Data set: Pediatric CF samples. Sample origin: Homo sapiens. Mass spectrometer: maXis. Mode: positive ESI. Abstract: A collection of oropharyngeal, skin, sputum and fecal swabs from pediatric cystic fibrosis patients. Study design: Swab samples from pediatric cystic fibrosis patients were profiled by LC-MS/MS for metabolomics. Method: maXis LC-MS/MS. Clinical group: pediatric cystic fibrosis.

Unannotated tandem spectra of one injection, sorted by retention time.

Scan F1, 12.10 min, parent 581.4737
91.0535 = 4.3 / 100.0737 = 4.3 / 121.0790 = 6.6 /
125.1026 = 4.5 / 136.0903 = 4.4 / 151.1144 = 4.8 /
162.9964 = 4.2 / 167.0999 = 4.3 / 173.1283 = 4.0 /
184.8864 = 4.2 / 207.2091 = 3.9 / 254.2845 = 5.3 /
262.2529 = 11.5 / 263.2594 = 4.5 / 281.2831 = 4.4 /
299.3073 = 4.6 / 311.8516 = 4.2 / 326.3088 = 3.8 /
354.2655 = 6.9 / 389.2858 = 4.2 / 578.4705 = 5.3 /
581.4681 = 100.0

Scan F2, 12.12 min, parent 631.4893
135.1168 = 4.3 / 227.2003 = 6.3 / 283.2619 = 18.0 /
307.2662 = 4.1 / 317.1701 = 4.2 / 319.1877 = 100.0 /
320.1919 = 32.6 / 347.2121 = 4.6 / 629.4677 = 4.5 /
629.5106 = 5.2 / 631.4891 = 22.6

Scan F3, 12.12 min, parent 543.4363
135.1190 = 5.3 / 139.1070 = 5.3 / 151.1429 = 5.3 /
155.0809 = 4.8 / 193.1239 = 5.8 / 201.0915 = 12.2 /
227.1966 = 7.7 / 256.2041 = 5.2 / 259.1238 = 6.8 /
259.1635 = 100.0 / 260.1704 = 13.2 / 352.2978 = 5.7 /
407.2284 = 7.3 / 527.3799 = 5.0 / 543.4424 = 4.5

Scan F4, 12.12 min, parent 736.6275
99.0833 = 9.0 / 119.0881 = 10.3 / 170.0282 = 9.6 /
184.0714 = 15.0 / 191.1492 = 8.5 / 212.1246 = 8.7 /
217.9324 = 8.5 / 226.9515 = 15.6 / 255.2311 = 100.0 /
256.2408 = 18.2 / 317.9958 = 9.4 / 345.2484 = 8.6 /
382.1893 = 8.3 / 451.2779 = 23.0 / 453.2944 = 69.9 /
454.2992 = 18.8 / 479.3024 = 10.4 / 481.3247 = 9.8 /
503.4037 = 9.0 / 604.4995 = 11.1 / 733.5475 = 20.4 /
733.6143 = 24.5

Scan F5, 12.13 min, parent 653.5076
337.1039 = 100.0 / 338.1099 = 15.8 / 369.2391 = 5.7 /
371.2520 = 6.7 / 373.2339 = 6.8 / 651.4970 = 5.7

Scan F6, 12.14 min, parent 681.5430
137.0951 = 6.5 / 151.1138 = 4.3 / 175.1493 = 4.6 /
207.1379 = 4.9 / 283.2619 = 6.0 / 284.2694 = 4.0 /
337.1039 = 50.7 / 338.1054 = 11.0 / 345.2478 = 4.4 /
365.1358 = 100.0 / 366.1360 = 19.7 / 395.2563 = 15.4 /
397.2716 = 33.0 / 398.2770 = 4.9 / 679.5368 = 15.7 /
681.5394 = 15.8

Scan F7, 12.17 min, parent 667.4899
123.0820 = 12.7 / 151.1106 = 20.2 / 175.1301 = 24.7 /
226.9519 = 14.1 / 227.1375 = 20.3 / 233.1799 = 16.9 /
325.1939 = 12.6 / 351.2291 = 14.3 / 365.1336 = 16.2 /
380.2509 = 11.6 / 383.2162 = 13.9 / 384.2245 = 21.7 /
385.2353 = 40.6 / 389.2414 = 12.5 / 408.2578 = 13.5 /
445.2857 = 19.1 / 447.2925 = 40.8 / 496.3183 = 15.1 /
505.3270 = 13.7 / 511.4102 = 61.3 / 563.3734 = 19.0 /
665.5267 = 100.0

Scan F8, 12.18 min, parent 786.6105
163.1434 = 13.3 / 184.0748 = 46.1 / 226.9504 = 24.4 /
229.1499 = 15.2 / 255.1522 = 11.9 / 261.2213 = 13.2 /
311.2963 = 14.0 / 311.9297 = 12.7 / 338.0882 = 13.0 /
387.2377 = 12.4 / 401.3340 = 13.5 / 408.2086 = 15.1 /
418.3693 = 16.8 / 433.2829 = 13.0 / 453.4276 = 12.4 /
491.3943 = 12.9 / 531.4152 = 13.3 / 544.3683 = 13.3 /
585.0025 = 13.6 / 783.5808 = 31.7 / 784.5844 = 44.6 /
786.6066 = 100.0

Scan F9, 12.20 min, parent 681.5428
109.0255 = 4.1 / 113.0582 = 5.4 / 151.1125 = 7.7 /
189.1285 = 7.0 / 217.1197 = 4.4 / 262.1945 = 4.1 /
283.2603 = 8.3 / 337.1023 = 51.2 / 338.1044 = 21.5 /
345.2417 = 9.0 / 365.1332 = 100.0 / 365.2647 = 4.1 /
366.1395 = 24.8 / 395.2557 = 16.1 / 396.2618 = 4.2 /
397.2712 = 73.4 / 398.2732 = 19.4 / 679.5399 = 27.4 /
681.5406 = 37.2

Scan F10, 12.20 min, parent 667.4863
226.9510 = 24.1 / 227.1403 = 48.0 / 269.1510 = 15.4 /
365.1347 = 19.9 / 383.2231 = 38.3 / 389.2493 = 21.3 /
409.2687 = 46.7 / 438.2831 = 34.9 / 445.2612 = 19.4 /
447.2896 = 18.4 / 467.3035 = 29.2 / 505.3402 = 20.9 /
506.3398 = 28.4 / 511.4066 = 100.0 / 512.4161 = 29.2 /
553.4188 = 20.1 / 563.3693 = 30.8 / 619.3933 = 17.5 /
621.4218 = 15.9 / 648.4294 = 21.9 / 664.5525 = 16.2 /
665.5248 = 95.7

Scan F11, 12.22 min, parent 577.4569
135.1399 = 7.3 / 143.0820 = 6.4 / 153.1260 = 9.8 /
161.1369 = 7.4 / 185.1361 = 7.9 / 200.0886 = 7.7 /
209.0752 = 6.7 / 226.8819 = 6.1 / 227.2112 = 9.8 /
230.9862 = 6.1 / 232.1360 = 8.9 / 235.1310 = 12.1 /
236.1261 = 6.5 / 269.2242 = 6.9 / 291.1762 = 6.2 /
295.2014 = 100.0 / 296.2054 = 10.6 / 305.2474 = 7.9 /
337.1164 = 11.3 / 559.4592 = 6.3 / 575.3904 = 6.4 /
577.4625 = 22.8

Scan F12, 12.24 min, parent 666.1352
117.0897 = 100.0 / 157.1241 = 58.6 / 175.1317 = 34.6 /
197.1105 = 34.0 / 233.1718 = 53.2 / 267.1585 = 40.0 /
273.1820 = 38.1 / 291.2164 = 41.5 / 313.1988 = 31.5 /
365.1355 = 48.3 / 380.2395 = 29.5 / 389.2484 = 76.2 /
445.2747 = 38.6 / 447.2918 = 52.9 / 467.3152 = 29.4 /
505.3380 = 69.9 / 511.4120 = 99.6 / 512.4055 = 30.4 /
561.3585 = 39.3 / 563.3715 = 63.8 / 621.4103 = 39.9 /
662.5281 = 33.7
